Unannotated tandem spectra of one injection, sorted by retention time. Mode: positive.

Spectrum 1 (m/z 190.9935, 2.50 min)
```
81.9571 = 12;
105.9773 = 10;
116.9703 = 11;
126.9588 = 15;
130.0823 = 11;
139.9842 = 10;
149.9651 = 23;
151.9625 = 13;
154.9688 = 17;
166.9822 = 14;
167.9770 = 100;
168.9763 = 19;
189.1405 = 10;
190.9947 = 27
```

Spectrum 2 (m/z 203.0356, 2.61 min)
```
98.9752 = 38;
115.9771 = 24;
144.0028 = 100;
145.0508 = 36;
151.0451 = 44;
159.9798 = 30;
160.9912 = 30;
162.0133 = 35;
163.0041 = 34;
164.9747 = 49;
178.9942 = 43;
183.9894 = 27;
189.9840 = 28;
201.1093 = 38
```

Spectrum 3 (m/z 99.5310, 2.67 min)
```
87.0024 = 27;
88.0246 = 100;
96.0091 = 36;
97.0091 = 35;
97.0288 = 85
```

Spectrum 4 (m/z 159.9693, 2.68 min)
```
97.9682 = 64;
98.9591 = 52;
100.0781 = 57;
102.0910 = 47;
131.0326 = 56;
131.9857 = 22;
132.8253 = 12;
137.9901 = 79;
138.0940 = 10;
139.0395 = 25;
141.9582 = 100;
147.9869 = 12;
158.0719 = 58;
159.9698 = 67
```

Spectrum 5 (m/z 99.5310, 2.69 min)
```
87.0039 = 45;
88.0210 = 92;
90.9461 = 29;
97.0291 = 100;
97.9926 = 51
```

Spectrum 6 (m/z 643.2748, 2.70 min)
```
186.1017 = 48;
212.0703 = 51;
240.1194 = 48;
308.8636 = 39;
331.0589 = 42;
432.9881 = 39;
561.1695 = 41;
565.3690 = 41;
571.2382 = 48;
571.5978 = 42;
592.0021 = 42;
613.5076 = 40;
614.2444 = 46;
643.2722 = 100
```

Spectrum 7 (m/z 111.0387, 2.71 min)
```
78.9983 = 31;
79.0151 = 54;
87.0026 = 90;
88.0224 = 89;
91.0268 = 43;
96.0148 = 32;
97.0050 = 35;
97.0273 = 100;
98.0173 = 34;
98.8960 = 38;
99.0105 = 35;
100.0282 = 31;
106.0347 = 31;
111.0386 = 52
```

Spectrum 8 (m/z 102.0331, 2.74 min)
```
79.0173 = 65;
80.0301 = 18;
84.9577 = 17;
85.0311 = 18;
88.0215 = 100;
91.0257 = 18;
97.0280 = 34;
100.0322 = 40
```

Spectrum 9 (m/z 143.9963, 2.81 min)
```
84.9577 = 76;
85.0054 = 15;
99.9686 = 59;
102.9747 = 43;
122.0167 = 53;
125.9863 = 100;
126.9253 = 42;
127.0418 = 38;
143.9972 = 32
```

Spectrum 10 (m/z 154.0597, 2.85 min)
```
83.0443 = 9;
91.0541 = 11;
97.0579 = 10;
101.0189 = 14;
109.0416 = 12;
121.0444 = 19;
127.0369 = 47;
128.0387 = 12;
129.0456 = 12;
131.9763 = 9;
136.0361 = 13;
141.0132 = 11;
141.0531 = 16;
154.0592 = 100
```

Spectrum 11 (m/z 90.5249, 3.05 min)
```
79.0158 = 39;
79.8878 = 13;
88.0218 = 100
```

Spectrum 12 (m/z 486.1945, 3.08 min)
```
159.0641 = 16;
172.0951 = 22;
172.1185 = 12;
186.1136 = 25;
240.0847 = 14;
241.0684 = 15;
258.1473 = 16;
268.1162 = 100;
269.1182 = 46;
312.8517 = 13;
354.9551 = 14;
373.0011 = 18;
376.9666 = 16;
443.9188 = 14
```

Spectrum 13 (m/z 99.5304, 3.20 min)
```
74.9341 = 21;
79.0174 = 29;
86.0181 = 26;
86.0790 = 4;
87.0040 = 30;
88.0225 = 30;
96.0089 = 30;
97.0289 = 100;
98.0040 = 29
```

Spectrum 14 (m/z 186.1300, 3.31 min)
```
84.9575 = 30;
86.0717 = 34;
96.1139 = 33;
118.9416 = 35;
125.9860 = 31;
141.9555 = 28;
143.0792 = 30;
144.0034 = 30;
145.1047 = 26;
153.0894 = 35;
162.0037 = 32;
163.1157 = 100;
181.1256 = 45;
186.1320 = 48
```

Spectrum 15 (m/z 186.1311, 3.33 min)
```
84.9600 = 37;
93.0338 = 35;
97.9922 = 31;
100.9647 = 37;
128.0699 = 44;
141.9588 = 31;
143.9962 = 31;
146.1033 = 32;
153.0204 = 46;
159.0075 = 30;
162.0123 = 30;
163.1180 = 100;
169.0879 = 33;
177.0200 = 31
```

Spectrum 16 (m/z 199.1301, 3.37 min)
```
107.0533 = 21;
115.9789 = 19;
140.9964 = 16;
143.1149 = 16;
149.9909 = 16;
163.1128 = 15;
169.1035 = 21;
183.0973 = 24;
183.1471 = 65;
184.1534 = 20;
192.0994 = 19;
195.1203 = 18;
197.0329 = 19;
199.1304 = 100
```

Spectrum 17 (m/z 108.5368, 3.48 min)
```
78.0013 = 86;
79.9484 = 31;
86.0277 = 100;
88.0981 = 33;
97.9906 = 26;
98.9851 = 65;
106.0357 = 72
```

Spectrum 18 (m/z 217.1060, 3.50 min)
```
126.9814 = 27;
130.9666 = 31;
135.9621 = 29;
158.0817 = 33;
160.9949 = 30;
175.9527 = 31;
176.9546 = 32;
179.0022 = 36;
181.1232 = 28;
183.0253 = 29;
192.1055 = 34;
195.0043 = 30;
198.1626 = 58;
217.1042 = 100
```

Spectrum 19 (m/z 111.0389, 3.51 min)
```
79.0157 = 16;
80.9292 = 6;
87.0023 = 28;
87.0413 = 3;
88.0210 = 100;
96.0080 = 15;
97.0283 = 41;
98.0162 = 20;
99.0137 = 35;
100.0283 = 25;
100.0482 = 7;
101.0091 = 13;
106.0152 = 13
```

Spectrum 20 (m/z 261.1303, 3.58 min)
```
144.0003 = 29;
162.0109 = 39;
163.0012 = 31;
172.0978 = 25;
179.9954 = 24;
186.1366 = 23;
197.0052 = 33;
204.0103 = 33;
222.0015 = 27;
227.1709 = 30;
238.0377 = 25;
245.1233 = 25;
255.0837 = 29;
261.1325 = 100
```

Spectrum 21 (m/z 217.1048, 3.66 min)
```
105.0324 = 16;
128.0091 = 25;
151.9769 = 18;
171.9853 = 22;
176.9724 = 19;
185.9165 = 19;
192.9516 = 31;
194.9452 = 20;
195.9486 = 23;
198.9799 = 16;
199.9486 = 19;
200.0076 = 18;
206.8814 = 18;
217.1034 = 100
```

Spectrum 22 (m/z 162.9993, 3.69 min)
```
97.9941 = 51;
102.9682 = 30;
106.0966 = 41;
121.9713 = 43;
137.0579 = 48;
138.9854 = 48;
139.9826 = 100;
140.0628 = 52;
140.9836 = 68;
141.0269 = 50;
142.0250 = 55;
145.1044 = 46;
151.0664 = 97;
162.9987 = 35
```

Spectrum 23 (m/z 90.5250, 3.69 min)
```
79.0157 = 22;
87.0038 = 9;
88.0226 = 100;
88.0641 = 4;
88.0831 = 10;
88.9020 = 5
```

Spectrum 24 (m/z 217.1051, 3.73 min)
```
77.9904 = 33;
85.0619 = 37;
115.9809 = 38;
157.0480 = 34;
158.9247 = 56;
172.1340 = 42;
173.9674 = 37;
174.9969 = 36;
175.9740 = 30;
178.0133 = 29;
182.0575 = 73;
190.9710 = 58;
197.0243 = 42;
217.1070 = 100
```

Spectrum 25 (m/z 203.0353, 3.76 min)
```
101.9541 = 68;
116.9659 = 52;
138.0865 = 54;
143.9984 = 100;
151.1155 = 53;
158.0539 = 81;
161.9884 = 74;
162.0103 = 62;
162.0329 = 69;
163.0036 = 53;
178.9937 = 47;
187.0571 = 73;
187.1006 = 53;
198.1368 = 57
```

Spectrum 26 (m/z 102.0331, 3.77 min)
```
84.9576 = 40;
88.0223 = 100;
91.0275 = 62;
92.0547 = 32
```

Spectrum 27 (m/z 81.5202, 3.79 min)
```
79.0174 = 100;
79.2282 = 24
```

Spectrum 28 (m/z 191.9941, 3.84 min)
```
98.9554 = 33;
107.9585 = 37;
110.0092 = 32;
116.0134 = 43;
139.9858 = 39;
149.9668 = 45;
152.9742 = 34;
156.1404 = 47;
167.9767 = 100;
168.0224 = 34;
168.9747 = 43;
172.9991 = 46;
175.9588 = 35;
177.0021 = 34
```

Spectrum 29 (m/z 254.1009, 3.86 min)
```
87.0437 = 90;
89.0580 = 46;
134.9647 = 44;
172.0991 = 37;
179.9237 = 46;
183.1031 = 38;
212.0065 = 50;
213.0164 = 47;
230.0571 = 52;
232.0578 = 52;
233.0431 = 53;
237.2198 = 50;
241.9991 = 50;
254.1038 = 100
```

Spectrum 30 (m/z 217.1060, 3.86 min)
```
82.9448 = 21;
101.9644 = 28;
134.1068 = 27;
134.9947 = 36;
158.9328 = 31;
162.0130 = 27;
163.1157 = 23;
171.9911 = 24;
175.9746 = 25;
176.0089 = 28;
180.1371 = 24;
194.9443 = 31;
209.9734 = 34;
217.1059 = 100
```

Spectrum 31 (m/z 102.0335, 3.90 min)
```
79.0169 = 48;
80.0228 = 9;
88.0223 = 100;
89.0211 = 11;
89.0822 = 7;
90.0229 = 11;
90.8643 = 7;
91.0255 = 8;
91.0900 = 4;
97.0290 = 33;
100.0350 = 10
```

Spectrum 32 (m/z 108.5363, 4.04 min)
```
86.0071 = 80;
87.0010 = 79;
96.0125 = 100;
97.0282 = 97
```

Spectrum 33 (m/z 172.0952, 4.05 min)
```
76.9265 = 51;
84.9585 = 53;
91.0482 = 56;
98.9728 = 46;
108.1111 = 64;
113.9344 = 60;
114.0937 = 66;
117.0733 = 62;
134.9758 = 46;
143.9973 = 60;
150.0176 = 64;
152.0676 = 72;
159.9792 = 100;
170.0561 = 49
```

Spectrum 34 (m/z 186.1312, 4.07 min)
```
75.0237 = 17;
89.0389 = 18;
97.0478 = 17;
99.0619 = 17;
125.0326 = 19;
127.0929 = 34;
142.0630 = 17;
145.1058 = 60;
162.0049 = 20;
163.1161 = 100;
180.0164 = 20;
181.0155 = 16;
181.1255 = 51;
186.1299 = 79
```

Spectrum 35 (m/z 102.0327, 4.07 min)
```
79.0166 = 58;
80.0174 = 4;
88.0218 = 100;
89.0238 = 12;
91.0804 = 5;
93.9932 = 4;
97.0279 = 62;
100.0310 = 13
```

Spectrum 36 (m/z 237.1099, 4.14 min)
```
105.0365 = 31;
111.1231 = 32;
162.0100 = 49;
188.0453 = 26;
192.0001 = 54;
195.9542 = 39;
196.0433 = 26;
202.8973 = 15;
212.9594 = 40;
213.9295 = 28;
231.9874 = 54;
237.1136 = 100
```

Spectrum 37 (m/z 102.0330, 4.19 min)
```
78.9432 = 9;
78.9644 = 6;
79.0165 = 47;
84.9611 = 12;
88.0221 = 100;
89.0257 = 5;
97.0288 = 30;
97.1241 = 8;
99.0262 = 17;
100.0318 = 23
```

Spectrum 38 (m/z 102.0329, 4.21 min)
```
78.9627 = 5;
79.0166 = 17;
84.9575 = 8;
88.0211 = 100;
89.0258 = 9;
91.0254 = 6;
97.0279 = 25;
100.0339 = 6
```

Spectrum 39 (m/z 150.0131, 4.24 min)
```
90.9762 = 100;
105.0325 = 40;
128.0227 = 41;
132.0080 = 50;
134.9389 = 28;
150.0104 = 35
```

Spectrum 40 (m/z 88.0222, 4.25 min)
```
86.0053 = 100;
88.0250 = 79
```

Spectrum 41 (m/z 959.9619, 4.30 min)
```
166.0611 = 63;
172.0921 = 39;
229.9717 = 48;
249.1671 = 40;
254.1028 = 38;
261.1166 = 40;
363.1863 = 52;
398.8371 = 37;
623.4578 = 53;
644.9465 = 36;
834.3385 = 39;
842.4612 = 38;
871.7202 = 40;
959.9667 = 100
```

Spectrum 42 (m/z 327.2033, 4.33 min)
```
168.9820 = 15;
172.0455 = 14;
186.1201 = 14;
214.1220 = 100;
215.1217 = 31;
220.0652 = 14;
220.1271 = 21;
225.0242 = 14;
240.8555 = 16;
287.9501 = 16;
302.9305 = 17;
305.0902 = 14;
309.1003 = 14;
315.6819 = 18
```

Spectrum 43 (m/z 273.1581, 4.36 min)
```
117.9616 = 25;
154.9749 = 16;
162.0079 = 14;
164.1584 = 15;
188.9193 = 19;
210.1001 = 23;
210.9511 = 23;
211.7836 = 19;
214.1201 = 100;
214.1486 = 19;
215.1241 = 35;
232.1310 = 37;
233.0471 = 23;
250.9569 = 26
```

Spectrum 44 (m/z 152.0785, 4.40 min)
```
96.0420 = 79;
96.0556 = 35;
106.9444 = 90;
108.0390 = 100;
115.9641 = 87;
118.0502 = 87;
129.0641 = 97;
135.0939 = 63;
138.0237 = 36;
138.0657 = 54;
147.0280 = 94
```

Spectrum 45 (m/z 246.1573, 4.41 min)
```
82.0248 = 39;
95.0857 = 44;
101.0569 = 41;
170.8405 = 43;
181.0614 = 50;
186.1124 = 39;
187.1229 = 100;
188.1221 = 40;
189.9481 = 42;
198.9832 = 44;
205.1469 = 48;
210.1174 = 48;
212.1511 = 41;
242.2836 = 46
```

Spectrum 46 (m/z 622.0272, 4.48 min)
```
143.0559 = 20;
170.9499 = 16;
204.9793 = 20;
249.9001 = 16;
251.9787 = 23;
380.9000 = 17;
423.2676 = 18;
430.3611 = 20;
474.7532 = 18;
502.5082 = 22;
526.1058 = 24;
558.0166 = 31;
567.2144 = 19;
622.0287 = 100
```

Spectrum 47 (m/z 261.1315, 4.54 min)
```
80.0318 = 21;
80.9451 = 18;
84.9577 = 25;
103.0533 = 28;
125.0329 = 19;
145.0003 = 22;
149.0746 = 17;
195.9407 = 24;
203.0394 = 24;
204.0123 = 18;
204.0378 = 21;
221.0514 = 18;
233.9817 = 23;
261.1309 = 100
```

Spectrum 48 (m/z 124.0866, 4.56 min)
```
84.9594 = 64;
88.0195 = 35;
91.0287 = 51;
93.0205 = 60;
97.9924 = 72;
98.9176 = 18;
100.0301 = 60;
105.8594 = 5;
124.0889 = 100
```

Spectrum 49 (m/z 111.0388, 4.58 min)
```
79.0263 = 38;
87.0029 = 28;
88.0221 = 100;
91.0254 = 34;
91.0805 = 8;
96.0417 = 25;
97.0067 = 31;
97.0274 = 36;
98.0159 = 24;
99.0130 = 50;
104.1134 = 7;
106.0312 = 35;
107.0244 = 36
```

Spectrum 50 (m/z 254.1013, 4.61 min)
```
87.0410 = 33;
129.9533 = 52;
149.1326 = 37;
159.9718 = 35;
172.0997 = 100;
176.0375 = 33;
180.0859 = 48;
194.0027 = 40;
195.1036 = 39;
195.1414 = 46;
197.0775 = 58;
212.0060 = 69;
243.0637 = 35;
254.1012 = 95
```

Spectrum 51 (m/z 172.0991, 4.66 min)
```
84.9597 = 40;
88.9530 = 37;
112.0330 = 27;
114.0922 = 71;
125.9875 = 49;
132.0076 = 64;
137.9633 = 52;
149.1623 = 37;
150.0158 = 45;
152.0830 = 42;
154.9900 = 27;
155.1138 = 34;
161.0732 = 68;
172.0975 = 100
```

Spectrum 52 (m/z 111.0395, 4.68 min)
```
79.0160 = 65;
84.0968 = 5;
87.0004 = 36;
88.0040 = 54;
88.0244 = 44;
92.8999 = 33;
96.0109 = 43;
97.0272 = 100;
98.0260 = 31;
98.9574 = 37;
104.9044 = 26;
106.9322 = 5;
107.0247 = 44
```

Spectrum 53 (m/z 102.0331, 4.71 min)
```
79.0167 = 72;
81.0113 = 16;
82.1084 = 7;
88.0215 = 100;
90.0248 = 16;
90.9554 = 9;
91.0028 = 13;
91.0265 = 17;
92.9113 = 4;
97.0275 = 17;
97.1165 = 4;
100.0284 = 15
```

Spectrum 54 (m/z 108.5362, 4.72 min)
```
81.9373 = 28;
87.0005 = 45;
97.0272 = 100;
97.1361 = 7;
98.0081 = 44;
100.0658 = 16;
106.0354 = 52
```

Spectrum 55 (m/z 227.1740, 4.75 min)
```
114.0886 = 100;
125.9929 = 41;
143.9955 = 50;
162.0083 = 50;
167.9527 = 65;
167.9707 = 38;
169.8648 = 41;
185.8303 = 9;
187.0057 = 55;
187.2315 = 22;
188.0103 = 39;
204.9619 = 34;
225.0186 = 45
```

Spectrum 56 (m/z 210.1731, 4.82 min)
```
97.1029 = 43;
100.0990 = 100;
125.0062 = 32;
130.0896 = 39;
140.9849 = 29;
142.0421 = 40;
150.0642 = 39;
156.9812 = 40;
165.1431 = 55;
167.1420 = 49;
167.9681 = 38;
174.9921 = 35;
176.0457 = 48;
186.9948 = 52
```

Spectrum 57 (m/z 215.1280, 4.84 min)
```
97.9925 = 16;
105.0554 = 100;
113.9858 = 19;
119.9915 = 17;
123.0644 = 21;
151.1770 = 10;
152.0752 = 23;
157.1183 = 15;
160.9695 = 14;
169.9919 = 16;
174.9685 = 22;
198.0393 = 11;
215.1270 = 19
```

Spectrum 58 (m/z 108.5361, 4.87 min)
```
78.9240 = 64;
86.0017 = 97;
87.0040 = 92;
88.0251 = 100;
96.0068 = 91;
97.9944 = 67;
98.9928 = 82;
106.0334 = 85
```

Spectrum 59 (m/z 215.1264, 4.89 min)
```
84.9630 = 37;
105.0539 = 100;
113.0175 = 5;
132.8890 = 32;
136.0730 = 62;
151.9746 = 61;
155.8321 = 22;
184.0509 = 52
```

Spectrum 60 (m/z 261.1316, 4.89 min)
```
84.9575 = 31;
113.0555 = 39;
123.0398 = 39;
162.0073 = 36;
189.9588 = 31;
194.0775 = 28;
203.0371 = 31;
217.1287 = 28;
220.8859 = 40;
221.1963 = 37;
221.9125 = 36;
222.0072 = 64;
222.0576 = 45;
261.1295 = 100
```

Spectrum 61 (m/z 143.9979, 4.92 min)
```
83.0188 = 51;
84.0309 = 56;
84.9629 = 67;
97.9922 = 56;
102.9684 = 19;
116.9959 = 51;
122.0194 = 100;
122.0362 = 56;
134.0212 = 67;
134.0419 = 45;
143.9962 = 71
```

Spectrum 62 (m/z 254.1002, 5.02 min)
```
95.0892 = 29;
125.0969 = 24;
156.9482 = 30;
162.0148 = 23;
172.0970 = 48;
190.9873 = 25;
194.0770 = 28;
195.9650 = 26;
212.1243 = 27;
224.9492 = 33;
226.1226 = 28;
229.0830 = 33;
239.1543 = 24;
254.0988 = 100
```

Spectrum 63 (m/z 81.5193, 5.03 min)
```
79.0146 = 100;
79.0775 = 24;
79.1429 = 65;
79.1960 = 18
```

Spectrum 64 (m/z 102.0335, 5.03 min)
```
79.0158 = 52;
84.9592 = 14;
88.0223 = 100;
88.9263 = 15;
97.0302 = 27;
98.0216 = 5;
100.0278 = 16
```

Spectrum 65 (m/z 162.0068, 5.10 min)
```
82.9063 = 4;
97.9920 = 29;
99.9720 = 36;
101.9437 = 27;
116.9741 = 32;
121.9677 = 18;
139.9811 = 100;
143.9948 = 32;
144.9924 = 12;
162.0044 = 44
```

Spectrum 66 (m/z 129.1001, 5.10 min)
```
111.1144 = 86;
118.0020 = 76;
118.0366 = 60;
129.1024 = 100
```

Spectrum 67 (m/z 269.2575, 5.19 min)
```
83.0856 = 21;
155.0533 = 14;
172.0945 = 14;
194.8671 = 16;
201.0123 = 13;
208.0953 = 14;
209.0946 = 12;
228.9174 = 12;
229.0739 = 15;
230.0046 = 16;
242.0504 = 21;
247.0873 = 14;
251.1983 = 12;
269.2601 = 100
```

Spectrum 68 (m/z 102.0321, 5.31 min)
```
79.0165 = 29;
84.9555 = 13;
88.0217 = 96;
88.0527 = 5;
89.9264 = 3;
90.0207 = 13;
97.0277 = 100;
100.0297 = 11
```

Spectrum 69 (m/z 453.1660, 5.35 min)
```
218.8920 = 11;
271.9434 = 13;
306.0864 = 8;
310.2537 = 13;
336.2898 = 8;
348.0691 = 11;
380.8972 = 9;
382.1321 = 9;
396.9167 = 9;
403.4312 = 8;
403.7108 = 10;
415.1801 = 9;
450.7458 = 10;
453.1680 = 100
```

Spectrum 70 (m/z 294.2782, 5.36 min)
```
119.0908 = 22;
135.0793 = 29;
137.1251 = 27;
182.1481 = 23;
202.9731 = 24;
204.0622 = 24;
224.2068 = 30;
235.8666 = 26;
247.2433 = 25;
257.9802 = 27;
269.9994 = 27;
271.9762 = 28;
278.2649 = 24;
294.2763 = 100
```

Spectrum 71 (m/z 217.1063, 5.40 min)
```
98.9907 = 18;
102.0625 = 14;
136.0683 = 20;
153.9737 = 17;
162.0024 = 20;
179.0841 = 24;
201.1369 = 22;
207.0274 = 20;
210.0535 = 2;
217.1047 = 100
```

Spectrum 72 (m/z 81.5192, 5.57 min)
```
79.0158 = 100;
79.5205 = 76
```

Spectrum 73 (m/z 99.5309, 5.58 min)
```
80.0054 = 27;
82.0222 = 32;
86.9079 = 27;
87.0064 = 28;
87.1230 = 37;
88.0049 = 26;
88.0235 = 26;
90.0799 = 17;
97.0111 = 31;
97.0273 = 100;
97.9888 = 25;
98.0153 = 29
```

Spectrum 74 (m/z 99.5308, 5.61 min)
```
79.0213 = 43;
88.0227 = 100;
96.0148 = 35;
97.0051 = 44;
97.0266 = 40;
98.0102 = 26
```

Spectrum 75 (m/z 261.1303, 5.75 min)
```
90.9742 = 36;
104.0100 = 41;
123.0817 = 49;
143.9915 = 46;
161.9746 = 41;
184.0968 = 60;
200.1934 = 39;
201.9554 = 35;
203.0361 = 58;
217.1022 = 44;
233.1153 = 61;
245.1510 = 38;
259.1256 = 37;
261.1305 = 100
```

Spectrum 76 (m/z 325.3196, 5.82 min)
```
121.0999 = 85;
149.1031 = 95;
202.1020 = 63;
202.9480 = 76;
212.0849 = 93;
227.2031 = 75;
237.1237 = 64;
253.1306 = 73;
263.2798 = 70;
265.0797 = 70;
277.1919 = 100;
295.0267 = 93;
299.0804 = 85;
303.2968 = 68
```

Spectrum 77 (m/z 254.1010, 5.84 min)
```
107.9725 = 17;
111.0832 = 21;
152.9834 = 21;
158.9848 = 15;
167.1389 = 17;
172.0961 = 100;
177.1071 = 21;
196.0041 = 22;
211.1237 = 18;
214.1475 = 20;
232.0235 = 18;
239.1488 = 20;
245.1445 = 16;
254.0986 = 67
```

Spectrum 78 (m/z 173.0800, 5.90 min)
```
114.0883 = 100;
142.0630 = 55;
150.0224 = 71;
150.9468 = 42;
158.1062 = 58;
159.8259 = 5
```

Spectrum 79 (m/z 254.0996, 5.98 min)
```
97.1006 = 48;
123.1168 = 39;
133.0859 = 41;
146.9912 = 47;
172.0959 = 100;
193.9856 = 30;
194.0715 = 44;
210.2206 = 38;
211.0282 = 56;
213.0113 = 32;
219.2054 = 49;
237.2156 = 41;
238.2333 = 43;
254.0981 = 81
```

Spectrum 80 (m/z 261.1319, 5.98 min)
```
98.9806 = 20;
124.0384 = 16;
127.0435 = 10;
143.9936 = 23;
155.9981 = 20;
168.0113 = 27;
169.0773 = 2;
180.9885 = 26;
184.1045 = 30;
184.9904 = 24;
199.0161 = 17;
202.9763 = 13;
261.1285 = 100
```

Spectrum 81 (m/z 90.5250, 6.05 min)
```
79.0176 = 22;
79.0387 = 25;
82.9119 = 13;
88.0210 = 100
```

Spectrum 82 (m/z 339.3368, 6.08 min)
```
95.0874 = 36;
137.1278 = 13;
170.0353 = 16;
248.1639 = 23;
275.9060 = 16;
279.2947 = 17;
281.2018 = 12;
285.0926 = 32;
297.9437 = 22;
299.1563 = 15;
315.1096 = 26;
323.3149 = 14;
337.3160 = 27;
339.3379 = 100
```

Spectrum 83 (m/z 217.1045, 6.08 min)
```
131.0001 = 46;
133.9705 = 31;
151.9352 = 22;
153.9366 = 29;
157.0928 = 35;
158.1812 = 57;
163.0110 = 49;
182.1084 = 63;
188.0997 = 36;
193.0096 = 29;
217.1060 = 100
```

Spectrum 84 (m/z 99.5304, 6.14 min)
```
79.0197 = 95;
87.9987 = 58;
88.0237 = 100;
91.0044 = 72;
96.0046 = 16;
97.0301 = 68;
97.9862 = 55
```

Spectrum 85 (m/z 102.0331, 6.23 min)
```
79.0175 = 100;
88.0231 = 92;
97.0270 = 44;
97.0772 = 6
```

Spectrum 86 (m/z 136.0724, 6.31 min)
```
94.0642 = 18;
107.0568 = 32;
136.0731 = 100
```

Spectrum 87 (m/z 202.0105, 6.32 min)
```
82.0251 = 73;
101.0542 = 85;
130.0593 = 77;
130.9542 = 100;
143.9956 = 52;
159.9660 = 72;
179.0008 = 30;
184.9223 = 80;
188.0009 = 8
```

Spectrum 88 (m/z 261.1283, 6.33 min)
```
113.0926 = 20;
116.9735 = 20;
123.0454 = 20;
143.9926 = 19;
162.0112 = 23;
184.1006 = 22;
185.1136 = 20;
212.8010 = 19;
215.0255 = 18;
217.1502 = 29;
218.1416 = 22;
232.2127 = 15;
234.9382 = 27;
261.1272 = 100
```

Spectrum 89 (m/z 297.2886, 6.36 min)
```
123.1137 = 44;
156.1361 = 71;
158.0174 = 48;
174.1312 = 55;
185.0945 = 55;
191.0547 = 54;
206.0484 = 48;
214.9205 = 49;
215.0137 = 46;
257.1397 = 43;
257.2513 = 60;
263.2393 = 54;
274.9832 = 57;
297.2849 = 100
```

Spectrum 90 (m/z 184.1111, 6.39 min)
```
106.0326 = 54;
107.0690 = 46;
125.0408 = 61;
131.9638 = 53;
139.9775 = 41;
144.0001 = 84;
147.0822 = 58;
161.9717 = 39;
162.0028 = 47;
163.1143 = 44;
168.0131 = 37;
172.0939 = 74;
179.9834 = 75;
184.1135 = 100
```

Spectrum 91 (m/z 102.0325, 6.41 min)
```
79.0170 = 73;
79.0473 = 4;
84.9573 = 15;
88.0066 = 18;
88.0217 = 100;
88.0359 = 21;
89.0237 = 27;
97.0287 = 49;
98.0254 = 20
```

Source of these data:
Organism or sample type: Pan troglodytes
Mass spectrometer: maXis
Preparation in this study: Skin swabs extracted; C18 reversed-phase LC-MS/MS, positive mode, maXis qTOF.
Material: skin swab
Method: C18 reversed-phase, positive mode, maXis
Study: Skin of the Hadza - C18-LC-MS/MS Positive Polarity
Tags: food, honey, plants, environment
